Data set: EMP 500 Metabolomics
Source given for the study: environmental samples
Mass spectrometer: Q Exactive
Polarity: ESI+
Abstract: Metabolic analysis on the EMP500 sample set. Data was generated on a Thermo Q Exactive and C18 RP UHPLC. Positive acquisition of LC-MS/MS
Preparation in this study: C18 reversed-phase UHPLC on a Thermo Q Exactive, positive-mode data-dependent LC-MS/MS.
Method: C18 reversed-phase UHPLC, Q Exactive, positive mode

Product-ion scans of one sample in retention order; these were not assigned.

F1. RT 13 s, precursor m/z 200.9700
190.9887   100
128.0192   27
84.9598   25
200.9728   25
162.9939   23
134.9988   21
191.9896   11
185.9854   11
153.0094   10
130.0166   10
172.9781   10
186.9843   9
129.0203   8
102.9703   7
100.0243   5
105.0033   5
146.0298   4
110.0088   3
197.9921   3
116.9882   3
86.9928   2
102.0219   2

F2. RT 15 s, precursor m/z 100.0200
56.9653   100
79.0180   53
88.0232   37
77.0086   17
58.9982   16
82.0138   9
70.0130   7
95.0189   6
58.9537   4
74.9757   2

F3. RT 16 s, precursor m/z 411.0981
245.0505   100
185.0294   19
143.0189   12
155.0187   11
246.0528   11
275.0609   10
263.0608   8
249.0446   8
161.0295   7
173.0289   7
147.0138   7
257.0499   6
227.0405   6
197.0296   6
215.0397   6
305.0708   5
189.0247   5
167.0190   5
365.0930   4
231.0352   4
203.0402   3
293.0724   3

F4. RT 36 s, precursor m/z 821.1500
316.9846   100
479.0377   89
334.9953   54
298.9735   30
274.9745   10
244.9638   10
480.0389   9
214.9535   7
256.9635   4
317.9886   3
219.0177   3
478.9686   3
238.9540   3
301.9597   2
189.0072   2
80.0195   2
361.2988   2

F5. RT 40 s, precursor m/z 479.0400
316.9846   100
334.9951   51
298.9738   24
479.0377   20
214.9530   15
244.9637   11
274.9740   11
219.0177   10
170.9964   10
256.9643   7
237.0281   6
158.9966   6
226.9533   5
189.0071   5
317.9873   4
201.0071   4
238.9530   3
98.9755   3

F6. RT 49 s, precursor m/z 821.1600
479.0377   100
316.9845   97
334.9957   66
298.9730   25
244.9652   7
365.1065   6
479.1026   5
480.0357   4
274.9738   4
214.9529   4
268.8193   4
410.3988   4
688.8282   4
177.9170   4
463.8703   3
419.2005   3
205.1900   3
211.0542   3
242.8539   3
63.0606   3

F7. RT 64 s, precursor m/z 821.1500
316.9850   100
479.0384   88
334.9951   48
298.9730   25
256.9627   6
274.9740   5
170.9968   4
537.9751   4
214.9531   4
276.8570   4
360.9833   4
203.2170   3
76.0074   3

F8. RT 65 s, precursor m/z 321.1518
303.1409   100
321.1518   57
203.0590   46
221.0698   44
84.9597   9
146.9963   7
304.1447   6
128.9859   6
146.0811   4
175.0642   3
193.0747   2
100.9910   2
102.9701   2

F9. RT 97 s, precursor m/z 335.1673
303.1409   100
335.1671   54
317.1205   7
304.1441   5

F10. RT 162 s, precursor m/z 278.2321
165.0547   100
121.0285   17
199.1327   5
121.0648   5
97.0647   4
99.0441   3
113.0598   2
149.0239   2
243.1596   2
95.0492   2

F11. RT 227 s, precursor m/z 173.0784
173.0785   100
150.0142   87
149.9404   63
122.0192   48
86.0965   30
131.9298   23
90.9032   21
132.0036   17
130.0613   10
99.0032   7
132.1017   7
148.9770   6
130.9664   5
167.9506   2
108.9134   2
107.9502   2
131.0819   2
57.0339   2

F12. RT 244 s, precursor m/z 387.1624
341.1306   100
172.9427   84
190.9532   64
323.1194   33
154.9321   23
56.9652   9
359.1415   7
136.9212   7
342.1340   5
364.1479   3
89.0598   3
305.1058   3
243.1619   2
195.9586   2
208.9639   2
261.1737   2

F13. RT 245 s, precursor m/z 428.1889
341.1307   100
172.9427   59
190.9532   42
323.1195   30
154.9321   17
359.1411   9
136.9213   6
342.1342   5
133.0647   5
364.1469   5
56.9652   5
305.1062   3
346.1351   2

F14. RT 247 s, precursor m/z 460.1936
391.1462   100
373.1354   26
414.1625   15
409.1568   12
392.1491   7
89.0597   7
396.1517   5
73.0287   4
133.0858   4
337.1123   4
133.0648   3
119.0858   3
355.1254   3

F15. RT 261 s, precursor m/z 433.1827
405.1619   100
387.1511   33
89.0597   22
423.1728   13
133.0857   13
406.1648   7
428.1787   6
177.1129   2
369.1426   2
351.1319   2

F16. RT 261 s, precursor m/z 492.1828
428.1377   100
446.1461   82
405.1649   24
427.1441   22
246.0907   19
205.0519   17
191.0365   16
247.0987   16
423.1294   15
260.1061   14
232.0764   13
207.0315   11
451.1557   10
233.0827   10
447.1547   10
357.1468   10
288.1383   9
429.1451   8
203.0369   8
116.9717   5
422.1363   5
348.1826   4

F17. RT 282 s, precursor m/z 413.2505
413.2505   100
371.1629   70
372.1660   40
373.1609   5
87.0439   3
89.0598   2
355.2451   2

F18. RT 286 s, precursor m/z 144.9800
121.9661   100
62.9294   15
85.0397   13
103.9555   10
144.9822   6
85.0286   5
81.0144   4
59.0608   4
99.0440   3
60.0448   3
90.0196   3

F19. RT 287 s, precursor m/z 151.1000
88.0043   100
97.0095   59
111.0202   25
115.9641   24
87.0041   23
128.0191   17
133.9745   16
89.0597   15
138.9799   12
113.9637   11
78.9989   8
100.0242   7
131.9741   5
110.0717   4
105.0033   4
132.0658   4
104.0707   4
109.0760   4
56.0499   4
106.0150   4
116.9721   4
96.0088   4

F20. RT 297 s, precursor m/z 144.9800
121.9662   100
62.9295   16
85.0397   11
103.9556   9
144.9823   5
85.0286   4
59.0609   4
81.0144   2
60.0449   2

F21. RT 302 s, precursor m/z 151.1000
88.0043   100
97.0096   60
111.0202   25
115.9641   22
133.9747   14
87.0041   13
138.9801   11
89.0598   10
128.0193   10
78.9990   7
113.9638   6
100.0243   5
110.0714   4
116.9720   4
131.9745   3
109.0763   3
86.0601   3
104.0706   3
56.0499   3
105.0035   3
132.0655   2
134.0711   2

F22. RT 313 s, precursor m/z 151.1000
88.0042   100
97.0095   56
111.0202   28
115.9640   24
133.9745   15
138.9800   12
87.0040   12
128.0191   8
78.9989   8
89.0597   7
113.9637   4
109.0758   3
100.0242   3
116.9720   3
104.0704   3
131.9740   3
106.0147   3
151.0977   2
110.0711   2
134.0707   2

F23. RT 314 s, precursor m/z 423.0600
365.1056   100
203.0526   40
185.0422   23
80.9483   11
366.1118   9
331.3753   2
408.8781   2
133.0871   2
333.3398   2
276.7916   2

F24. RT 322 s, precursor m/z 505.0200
365.1059   100
203.0524   32
185.0422   16
89.0599   5
73.0286   4
365.0598   4
366.1092   3
80.9481   3
418.1469   2
184.8907   2
104.9544   2

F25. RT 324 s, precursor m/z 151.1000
88.0043   100
97.0096   59
111.0203   25
115.9641   24
133.9747   15
138.9803   12
87.0041   9
78.9989   8
89.0598   8
128.0194   7
110.0714   4
109.0763   4
113.9637   4
106.0148   3
116.9719   3
134.0711   3
100.0245   3
151.0979   3
56.0501   3
104.0705   2
124.0868   2
131.9745   2

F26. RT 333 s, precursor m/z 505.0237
365.1061   100
203.0527   34
185.0423   16
89.0602   6
133.0865   5
73.0289   3
366.1093   3

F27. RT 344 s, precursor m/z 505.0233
365.1055   100
203.0524   41
185.0422   18
366.1086   7
89.0598   5
73.0286   5

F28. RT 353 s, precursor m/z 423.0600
365.1058   100
203.0526   35
185.0422   17
89.0598   5
366.1091   5
80.9481   4
195.1226   3
73.0288   2

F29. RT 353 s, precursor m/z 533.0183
365.1060   100
203.0524   27
185.0424   20
80.9481   6
366.1119   4
183.8634   4
348.9207   4
191.1726   3
73.0288   3

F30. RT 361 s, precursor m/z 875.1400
365.1057   100
203.0531   27
185.0421   10
366.1086   3
59.0497   2

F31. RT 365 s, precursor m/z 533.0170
365.1056   100
203.0519   36
185.0422   24
344.3848   4
405.9741   4
73.0289   4
104.0771   3

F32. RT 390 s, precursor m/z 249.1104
162.0428   100
124.0871   14
207.1249   11
190.0972   4
233.7395   3
163.1076   3
59.0496   2
125.0710   2

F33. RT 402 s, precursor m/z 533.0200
365.1049   100
203.0525   50
185.0424   28
51.0192   4

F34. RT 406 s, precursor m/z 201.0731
201.0733   100
161.0948   4
90.9762   2
161.0825   2
86.8696   2
58.9345   2

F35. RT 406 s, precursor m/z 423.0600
365.1051   100
203.0529   35
185.0434   19
298.1158   5
89.0600   4
195.1236   4
69.9241   4
142.0059   4

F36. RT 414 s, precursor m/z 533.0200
365.1050   100
203.0533   41
185.0427   12
388.6528   7
178.9321   6

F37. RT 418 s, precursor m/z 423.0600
365.1050   100
203.0530   38
185.0420   25
195.1223   5
89.0596   4
90.9764   4
131.8604   4
71.0859   3
158.0294   3
175.0024   3
81.0811   3

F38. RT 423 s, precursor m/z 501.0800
365.1053   100
203.0524   43
185.0426   17
135.0028   4
291.8650   4
122.1385   3

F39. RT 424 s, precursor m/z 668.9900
365.1060   100
59.0496   26
203.0529   26
185.0421   10
102.0677   9
90.9766   9
158.9638   8
518.2684   7
265.8907   6
80.0551   5

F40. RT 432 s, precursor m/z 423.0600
365.1054   100
203.0528   34
185.0417   19
90.9767   17
158.9646   8
82.9450   4
89.0598   4
141.0022   3
168.1373   3
54.9214   3
65.9965   2

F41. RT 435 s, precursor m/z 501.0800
365.1053   100
203.0526   33
185.0422   22
366.1098   4
90.9768   3

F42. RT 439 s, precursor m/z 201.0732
201.0731   100
90.9767   18
160.0867   3
133.9718   2
175.8659   2

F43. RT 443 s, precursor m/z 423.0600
365.1054   100
203.0522   31
90.9766   25
82.9450   18
158.9642   14
185.0417   14
218.9213   6
226.9501   5
89.0599   4
78.8696   3
175.2150   3
73.0288   3
135.1627   3
140.9114   3
61.9254   3

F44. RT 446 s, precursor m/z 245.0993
245.0993   100
162.9070   11
184.8882   2
107.9663   2
204.0749   2
223.8238   2
81.8925   1
90.9763   1

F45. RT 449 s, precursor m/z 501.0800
365.1059   100
203.0525   55
185.0426   26
423.4876   5
104.9923   5
226.9530   5
58.9823   3

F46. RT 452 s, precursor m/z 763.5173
101.0710   100
59.0608   37
60.0448   11

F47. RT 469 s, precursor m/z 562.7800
90.9765   100
158.9641   61
226.9516   21
130.0408   3
71.0639   3

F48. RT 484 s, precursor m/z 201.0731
201.0732   100
90.9767   31
159.1133   3
91.9235   2

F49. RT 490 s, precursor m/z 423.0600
365.1054   100
203.0525   37
185.0419   20
90.9766   9
366.1086   7
82.9452   6
218.9193   5
158.9641   5
80.9480   3
226.9524   3

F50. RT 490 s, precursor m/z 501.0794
365.1055   100
203.0526   38
185.0421   21
366.1095   7

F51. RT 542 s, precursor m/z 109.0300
87.0041   100
81.0336   34
96.0093   13
109.0284   11
86.0065   11
77.9988   7
53.0390   5
88.0042   4
72.9373   4
97.0094   3
56.9652   3
89.0019   2
90.9477   2

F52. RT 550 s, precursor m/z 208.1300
84.9598   100
143.9967   34
149.0597   27
102.9702   20
208.1328   19
125.9864   17
184.9698   14
203.9388   11
107.0490   4
120.9809   4
185.9277   3
184.9547   3
87.0439   2
